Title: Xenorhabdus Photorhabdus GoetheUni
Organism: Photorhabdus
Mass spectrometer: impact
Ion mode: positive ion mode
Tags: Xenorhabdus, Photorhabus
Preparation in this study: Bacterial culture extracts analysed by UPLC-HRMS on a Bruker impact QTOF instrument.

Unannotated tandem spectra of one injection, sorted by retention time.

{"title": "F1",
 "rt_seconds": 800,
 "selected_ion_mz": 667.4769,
 "msms": [[95.0837, 91], [97.0991, 37], [109.0991, 57], [111.1151, 49], [113.1309, 33], [133.0847, 166], [158.9652, 29], [166.0886, 32], [177.1116, 94], [221.1377, 37], [226.9522, 39], [243.1530, 40], [265.1663, 27], [268.2608, 52], [283.2643, 63], [299.2583, 51], [311.2939, 77], [327.2275, 51], [463.2021, 30], [523.4720, 999], [524.4749, 346], [525.4788, 94]]}

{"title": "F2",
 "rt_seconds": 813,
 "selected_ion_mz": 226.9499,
 "msms": [[96.9348, 999], [97.9423, 324], [99.9703, 213], [109.9699, 348], [114.9434, 494], [116.9703, 296], [117.0566, 194], [117.9765, 470], [121.0638, 265], [124.1122, 174], [126.9668, 213], [127.9745, 142], [134.9580, 138], [137.9633, 466], [139.9866, 126], [144.0811, 142], [165.0499, 130], [166.0576, 182], [190.9998, 221], [208.1075, 142], [209.1659, 174], [211.1356, 150]]}

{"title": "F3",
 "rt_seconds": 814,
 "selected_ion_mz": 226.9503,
 "msms": [[96.9358, 999], [97.9408, 168], [114.9461, 637], [116.9675, 123], [117.9770, 108], [118.0651, 188], [121.0637, 197], [125.9490, 174], [126.9646, 347], [127.9623, 141], [129.9360, 132], [134.0952, 123], [136.1140, 111], [138.9666, 218], [141.9326, 239], [144.0789, 159], [164.9933, 108], [165.0567, 161], [165.9711, 147], [181.0970, 129], [207.0310, 111], [224.1285, 138]]}

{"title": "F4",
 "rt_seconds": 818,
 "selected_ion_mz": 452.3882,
 "msms": [[97.0627, 35], [97.0865, 29], [109.1037, 27], [133.0816, 39], [144.1097, 28], [178.1161, 33], [184.9516, 27], [187.9721, 26], [193.1932, 31], [205.9855, 26], [222.0703, 29], [257.2671, 31], [258.1869, 81], [277.8023, 32], [283.1927, 27], [308.1349, 29], [353.2261, 39], [380.0038, 49], [381.2946, 135], [382.3015, 48], [449.1996, 109], [452.3878, 999]]}

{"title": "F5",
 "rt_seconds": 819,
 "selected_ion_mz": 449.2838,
 "msms": [[95.0841, 129], [109.0639, 73], [121.0652, 96], [123.1147, 91], [129.0686, 94], [133.0854, 204], [169.9924, 103], [177.1129, 91], [185.1333, 120], [192.1818, 75], [212.0564, 89], [226.0657, 70], [239.1507, 164], [242.1746, 84], [258.1837, 270], [264.1116, 120], [265.2163, 80], [353.2119, 89], [381.2978, 999], [382.3011, 197], [383.3029, 106], [447.3665, 106]]}

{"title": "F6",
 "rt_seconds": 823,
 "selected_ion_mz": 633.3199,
 "msms": [[119.0838, 879], [120.0873, 204], [130.0574, 27], [133.0617, 42], [133.0867, 39], [135.0801, 33], [141.1142, 38], [158.9619, 58], [159.0815, 30], [225.1276, 32], [226.9513, 200], [236.1319, 29], [239.1113, 36], [258.1221, 28], [263.1266, 35], [283.2658, 33], [309.1528, 37], [362.9269, 46], [580.3152, 68], [612.3407, 47], [631.4756, 98], [633.3214, 999]]}

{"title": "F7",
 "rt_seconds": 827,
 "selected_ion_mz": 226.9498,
 "msms": [[95.0832, 95], [96.9361, 999], [97.9418, 236], [103.0518, 92], [115.9597, 123], [116.9553, 126], [116.9717, 136], [120.9658, 131], [124.9420, 95], [125.9477, 116], [126.9667, 300], [127.9750, 121], [130.0685, 170], [131.0761, 98], [137.9628, 267], [139.9618, 177], [140.9382, 103], [155.9751, 282], [161.9777, 103], [165.0550, 144], [165.0746, 105], [205.0620, 141]]}

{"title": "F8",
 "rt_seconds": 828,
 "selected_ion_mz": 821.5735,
 "msms": [[98.0689, 56], [111.0429, 64], [112.0854, 285], [113.0882, 21], [119.0841, 500], [120.0881, 87], [129.0530, 44], [133.0636, 53], [135.0789, 38], [141.1125, 999], [142.1153, 87], [146.0960, 64], [158.9644, 35], [226.9508, 65], [545.3804, 25], [547.3964, 26], [679.4548, 69], [681.4728, 169], [682.4781, 100], [683.4810, 22], [722.4989, 132], [723.4998, 51]]}

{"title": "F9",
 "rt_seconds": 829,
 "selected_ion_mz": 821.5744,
 "msms": [[98.0700, 53], [111.0426, 23], [112.0856, 284], [119.0841, 488], [120.0871, 33], [129.0536, 25], [133.0633, 33], [135.0783, 28], [141.1124, 999], [142.1157, 65], [146.0949, 43], [226.9503, 33], [413.3269, 22], [545.3857, 24], [547.4005, 23], [679.4554, 42], [680.4589, 23], [681.4731, 142], [682.4772, 62], [722.4981, 139], [723.5031, 80], [751.5257, 23]]}

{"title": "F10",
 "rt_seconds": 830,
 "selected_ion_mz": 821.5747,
 "msms": [[98.0692, 41], [112.0853, 343], [119.0840, 513], [120.0874, 54], [129.0533, 22], [133.0627, 36], [135.0793, 22], [141.1123, 999], [142.1149, 74], [146.0954, 34], [226.9523, 27], [413.3248, 24], [547.4001, 21], [588.4267, 27], [679.4572, 32], [680.4592, 23], [681.4718, 137], [682.4733, 80], [722.4984, 146], [723.5021, 58], [751.5264, 23]]}

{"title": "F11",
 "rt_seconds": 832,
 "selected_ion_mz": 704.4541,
 "msms": [[111.0428, 20], [119.0842, 385], [120.0875, 170], [121.0897, 38], [129.0528, 30], [130.0584, 10], [133.0647, 11], [133.0847, 16], [135.0804, 28], [158.9642, 50], [226.9513, 178], [294.9380, 18], [362.9276, 54], [419.1823, 11], [430.9154, 31], [682.4755, 10], [683.4789, 32], [684.4776, 14], [704.4581, 999]]}

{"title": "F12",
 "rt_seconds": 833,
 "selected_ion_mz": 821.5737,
 "msms": [[98.0698, 50], [112.0853, 326], [119.0841, 575], [120.0875, 59], [133.0638, 31], [141.1126, 999], [142.1147, 62], [146.0951, 34], [413.3257, 29], [588.4260, 25], [679.4577, 37], [681.4722, 159], [682.4753, 65], [722.4991, 148], [723.5033, 56]]}

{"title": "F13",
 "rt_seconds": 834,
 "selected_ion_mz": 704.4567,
 "msms": [[111.0421, 13], [119.0842, 404], [120.0877, 170], [121.0912, 25], [129.0535, 27], [135.0784, 17], [158.9644, 41], [226.9516, 112], [263.1280, 11], [294.9370, 13], [362.9285, 19], [414.3302, 15], [419.1831, 13], [430.9137, 22], [569.3823, 15], [682.4722, 15], [683.4807, 31], [704.4583, 999]]}

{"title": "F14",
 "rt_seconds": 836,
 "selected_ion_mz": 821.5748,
 "msms": [[98.0693, 50], [112.0854, 328], [119.0843, 541], [120.0876, 49], [129.0534, 21], [133.0630, 29], [141.1124, 999], [142.1150, 67], [146.0952, 29], [545.3839, 22], [547.3989, 23], [588.4262, 26], [679.4558, 44], [680.4622, 21], [681.4719, 138], [682.4760, 68], [722.4989, 152], [723.5024, 67], [751.5255, 23]]}

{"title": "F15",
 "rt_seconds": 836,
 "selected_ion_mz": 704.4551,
 "msms": [[111.0424, 16], [119.0842, 397], [120.0879, 157], [121.0911, 18], [129.0529, 27], [135.0792, 20], [158.9634, 17], [226.9508, 75], [362.9243, 12], [430.9122, 12], [683.4783, 27], [704.4578, 999]]}

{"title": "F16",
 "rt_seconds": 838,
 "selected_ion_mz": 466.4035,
 "msms": [[95.0801, 58], [97.0960, 50], [99.1166, 74], [123.9367, 98], [129.9867, 337], [130.9670, 52], [133.0840, 68], [158.9650, 100], [176.9704, 61], [226.9523, 252], [248.1236, 57], [249.1573, 67], [256.2545, 68], [265.9614, 226], [283.1761, 238], [284.2010, 74], [370.3743, 67], [401.2630, 105], [402.3651, 62], [463.3416, 85], [463.4678, 59], [466.4044, 999]]}

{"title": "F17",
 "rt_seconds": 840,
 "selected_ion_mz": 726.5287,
 "msms": [[111.0414, 37], [119.0841, 999], [120.0875, 125], [129.0535, 89], [133.0633, 34], [135.0790, 72], [226.9508, 36], [267.2682, 25], [413.3276, 54], [681.4719, 112], [682.4788, 54], [722.4348, 95], [723.4343, 25], [726.5299, 37]]}

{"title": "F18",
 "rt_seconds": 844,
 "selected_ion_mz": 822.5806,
 "msms": [[98.0693, 55], [112.0853, 314], [119.0841, 529], [120.0873, 51], [133.0635, 33], [141.1123, 999], [142.1150, 69], [146.0951, 31], [413.3253, 24], [547.3984, 20], [679.4561, 44], [680.4597, 21], [681.4721, 150], [682.4749, 80], [722.4993, 151], [723.5029, 82], [724.5071, 22]]}

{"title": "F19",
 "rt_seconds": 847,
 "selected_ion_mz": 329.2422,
 "msms": [[95.0830, 527], [97.0988, 431], [103.0715, 203], [105.0341, 162], [107.9650, 299], [109.0994, 269], [119.0834, 274], [121.1051, 188], [135.1382, 198], [137.1303, 299], [142.0714, 203], [200.8561, 152], [268.2698, 172], [281.1497, 152], [281.2964, 213], [285.2775, 461], [286.2764, 223], [289.1729, 259], [303.2946, 162], [311.2982, 172], [326.3792, 477], [329.2443, 999]]}

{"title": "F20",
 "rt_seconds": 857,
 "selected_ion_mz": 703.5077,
 "msms": [[117.0897, 123], [133.0847, 534], [144.0760, 116], [158.9638, 70], [166.0901, 159], [177.1119, 331], [188.1039, 149], [199.1251, 84], [210.1175, 93], [221.1392, 151], [226.9511, 482], [254.1431, 95], [360.3240, 588], [361.3272, 999], [362.3304, 313], [362.9247, 184], [430.9136, 185], [568.8546, 59], [694.9957, 140], [697.4693, 69], [697.9737, 63], [703.5103, 478]]}

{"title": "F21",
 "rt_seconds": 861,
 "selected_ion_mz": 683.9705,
 "msms": [[119.0837, 819], [133.0846, 827], [145.1223, 235], [158.9651, 303], [164.0102, 460], [177.1118, 411], [221.0849, 235], [226.9519, 999], [239.0956, 191], [265.9620, 197], [355.0712, 423], [362.9265, 185], [429.0901, 612], [430.0897, 261], [431.0896, 164], [620.4158, 297], [620.9122, 176], [671.4085, 295], [672.9805, 148], [681.4951, 417], [681.9975, 254], [683.9668, 391]]}

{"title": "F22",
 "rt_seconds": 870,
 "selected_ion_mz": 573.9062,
 "msms": [[111.1150, 211], [117.0931, 228], [129.9869, 217], [133.0851, 999], [164.9202, 203], [166.0905, 222], [177.1114, 895], [185.0800, 242], [205.1080, 239], [218.9202, 228], [219.1229, 245], [226.9500, 492], [233.1320, 200], [265.9676, 203], [371.2281, 599], [373.2320, 236], [409.3312, 487], [503.3017, 194], [565.3963, 307], [570.4613, 448], [570.5081, 211], [571.4187, 253]]}

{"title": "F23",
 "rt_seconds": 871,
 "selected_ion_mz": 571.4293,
 "msms": [[133.0844, 673], [141.1104, 165], [158.9660, 124], [177.1119, 337], [185.0789, 126], [188.1046, 230], [191.0859, 131], [205.1075, 127], [221.1368, 217], [226.9508, 399], [227.9577, 135], [265.9629, 167], [336.2639, 120], [362.9280, 122], [371.2268, 999], [373.2393, 120], [409.3325, 112], [430.9123, 124], [554.4123, 139], [562.9197, 122], [565.3961, 109], [569.4006, 111]]}

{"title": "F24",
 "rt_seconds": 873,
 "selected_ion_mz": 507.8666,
 "msms": [[117.0893, 74], [129.9840, 92], [133.0854, 181], [142.9373, 193], [144.0784, 88], [210.1210, 84], [216.9249, 76], [226.9507, 190], [253.2608, 76], [265.1689, 68], [265.9630, 156], [287.1744, 74], [299.3007, 77], [327.2055, 97], [469.3775, 999], [470.3795, 291], [487.3233, 72], [496.8787, 87], [497.3746, 119], [497.8909, 73], [499.3548, 85], [507.8633, 126]]}

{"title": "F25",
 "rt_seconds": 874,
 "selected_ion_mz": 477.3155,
 "msms": [[107.9648, 65], [129.9868, 98], [132.9865, 89], [133.0836, 172], [135.0022, 179], [147.1039, 45], [158.9663, 49], [177.1106, 78], [184.8898, 128], [199.0255, 46], [226.9511, 58], [283.1728, 55], [357.2736, 75], [409.3294, 999], [410.3335, 211], [441.2928, 100], [473.3409, 224], [473.4330, 49], [474.3493, 129], [474.4121, 76], [475.3187, 92], [475.3742, 55]]}

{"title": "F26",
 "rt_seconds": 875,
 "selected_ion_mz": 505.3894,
 "msms": [[95.0827, 345], [129.9871, 209], [141.1123, 206], [151.0938, 266], [151.9676, 239], [158.9662, 487], [159.0273, 157], [184.8884, 718], [226.9500, 288], [252.8761, 548], [253.8759, 270], [254.2441, 257], [311.2890, 236], [431.2711, 242], [441.2922, 173], [469.3743, 281], [499.3516, 188], [501.3777, 999], [502.3783, 248], [503.2793, 251], [503.3347, 245], [505.3911, 300]]}

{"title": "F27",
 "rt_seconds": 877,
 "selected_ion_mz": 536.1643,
 "msms": [[147.0645, 440], [148.0655, 68], [149.0442, 370], [221.0850, 147], [223.0640, 134], [239.0943, 71], [281.0509, 999], [282.0508, 263], [283.0499, 169], [299.0620, 661], [300.0628, 145], [301.0615, 81], [326.9658, 133], [341.0174, 102], [344.9779, 104], [359.0286, 78], [415.0366, 304], [416.0374, 119], [417.0353, 80], [503.1065, 184], [504.1073, 83], [505.1059, 83]]}

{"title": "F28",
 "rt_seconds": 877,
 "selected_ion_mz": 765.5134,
 "msms": [[98.0693, 47], [101.0699, 36], [111.0416, 30], [112.0853, 277], [119.0841, 437], [120.0878, 31], [141.1123, 999], [142.1149, 84], [158.9637, 45], [226.9518, 133], [362.9262, 22], [430.9143, 31], [532.3629, 21], [623.3958, 41], [625.4097, 126], [626.4120, 40], [666.4383, 132], [667.4413, 79], [695.4627, 21]]}

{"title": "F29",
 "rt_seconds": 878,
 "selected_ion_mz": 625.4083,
 "msms": [[119.0845, 999], [120.0882, 103], [129.9863, 152], [133.0612, 52], [133.0837, 61], [158.9644, 168], [216.9223, 138], [218.9201, 56], [226.9513, 405], [265.9634, 101], [352.8961, 88], [362.9249, 70], [383.1375, 45], [415.2568, 83], [420.8840, 57], [439.2014, 188], [495.2675, 272], [496.2652, 93], [551.3289, 366], [552.3378, 114], [607.3900, 282], [608.3977, 73]]}

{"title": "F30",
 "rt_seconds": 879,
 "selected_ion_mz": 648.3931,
 "msms": [[103.0731, 108], [107.9651, 260], [109.1001, 99], [119.0834, 515], [120.0882, 133], [129.9864, 147], [133.0854, 181], [135.0795, 101], [158.9639, 394], [164.9191, 144], [226.9509, 999], [232.9072, 225], [242.9256, 260], [265.9618, 303], [297.2803, 105], [306.8977, 91], [362.9233, 100], [371.2289, 95], [378.8291, 85], [447.9115, 125], [645.4938, 221], [648.3976, 632]]}

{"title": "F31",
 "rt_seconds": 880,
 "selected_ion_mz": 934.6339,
 "msms": [[117.0904, 38], [129.9858, 93], [158.9632, 193], [226.9512, 999], [242.9285, 52], [259.1675, 191], [260.1716, 86], [265.9648, 83], [271.1159, 55], [294.9380, 71], [320.8615, 65], [362.9272, 178], [371.1579, 37], [415.1747, 94], [430.9144, 181], [472.2381, 60], [498.9022, 37], [527.3011, 82], [528.3036, 47], [591.4974, 41], [637.2972, 41], [734.4733, 115]]}

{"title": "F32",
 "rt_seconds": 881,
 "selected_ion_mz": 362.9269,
 "msms": [[95.0831, 32], [123.9421, 22], [129.9877, 66], [138.9977, 31], [140.0460, 28], [147.1137, 29], [151.0956, 24], [153.0697, 24], [157.0477, 26], [158.9641, 999], [175.1451, 24], [176.9025, 24], [176.9740, 24], [184.8891, 105], [189.0119, 26], [198.9940, 24], [226.9518, 324], [255.0827, 28], [276.0773, 24], [360.2187, 24], [361.1423, 97], [361.2362, 24]]}

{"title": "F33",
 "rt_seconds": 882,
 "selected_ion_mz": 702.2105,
 "msms": [[119.0839, 410], [120.0873, 105], [149.0434, 114], [158.9640, 312], [164.0095, 133], [223.0633, 420], [226.9513, 999], [267.0011, 110], [281.0520, 252], [297.0834, 146], [299.0633, 147], [341.0186, 182], [355.0697, 637], [356.0716, 229], [357.0678, 117], [359.0301, 137], [362.9260, 252], [371.1010, 309], [372.1006, 97], [429.0885, 232], [430.0924, 102], [445.1180, 131]]}

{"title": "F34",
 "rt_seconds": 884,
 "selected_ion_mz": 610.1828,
 "msms": [[129.9860, 57], [147.0645, 168], [149.0437, 109], [221.0845, 267], [222.0849, 63], [226.9504, 82], [239.0951, 180], [265.9625, 51], [266.9990, 175], [281.0518, 237], [282.0524, 61], [283.2643, 47], [285.0094, 126], [299.0621, 140], [326.9671, 56], [355.0709, 999], [356.0713, 322], [357.0671, 173], [400.9855, 101], [415.0367, 81], [607.4174, 50], [610.1828, 67]]}

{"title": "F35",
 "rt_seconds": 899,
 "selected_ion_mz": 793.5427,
 "msms": [[98.0695, 46], [111.0431, 30], [112.0856, 247], [119.0842, 294], [120.0876, 32], [133.0637, 88], [141.1124, 999], [142.1146, 60], [226.9518, 33], [239.2373, 52], [385.2943, 38], [426.3207, 30], [517.3529, 70], [519.3676, 31], [560.3943, 54], [651.4240, 79], [652.4299, 35], [665.4413, 30], [694.4681, 205], [695.4694, 89], [696.4728, 24], [735.4961, 28]]}

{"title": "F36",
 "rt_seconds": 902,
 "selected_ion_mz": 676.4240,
 "msms": [[111.0434, 28], [119.0838, 173], [120.0878, 69], [129.9857, 21], [135.0777, 21], [158.9640, 40], [226.9510, 64], [239.2360, 36], [240.2404, 42], [265.9619, 70], [340.3581, 204], [341.3603, 36], [362.9266, 18], [385.2946, 23], [386.2979, 45], [387.2991, 24], [419.1832, 24], [520.3745, 18], [521.3746, 19], [537.4875, 119], [538.4924, 48], [676.4260, 999]]}

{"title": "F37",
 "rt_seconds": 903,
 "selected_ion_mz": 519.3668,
 "msms": [[99.1136, 109], [105.0689, 237], [107.9647, 468], [108.9470, 102], [109.0973, 161], [133.0833, 131], [135.0778, 100], [137.1302, 141], [158.9628, 307], [184.8879, 102], [226.9522, 999], [227.1995, 122], [239.2350, 149], [243.9357, 295], [252.8754, 115], [265.9638, 105], [298.2769, 139], [317.9073, 95], [318.1649, 124], [383.0165, 144], [516.3627, 97], [517.3648, 327]]}

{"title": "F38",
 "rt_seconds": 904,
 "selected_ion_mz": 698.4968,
 "msms": [[95.0850, 42], [119.0844, 305], [120.9634, 40], [129.0549, 39], [133.0631, 65], [135.0789, 62], [158.9632, 281], [164.0081, 128], [226.9514, 999], [227.2002, 95], [239.2350, 47], [265.2521, 95], [294.9404, 82], [311.2930, 50], [362.3403, 217], [362.9266, 239], [363.3412, 39], [411.3127, 34], [430.9131, 161], [559.4670, 41], [563.5032, 46], [694.5681, 83]]}
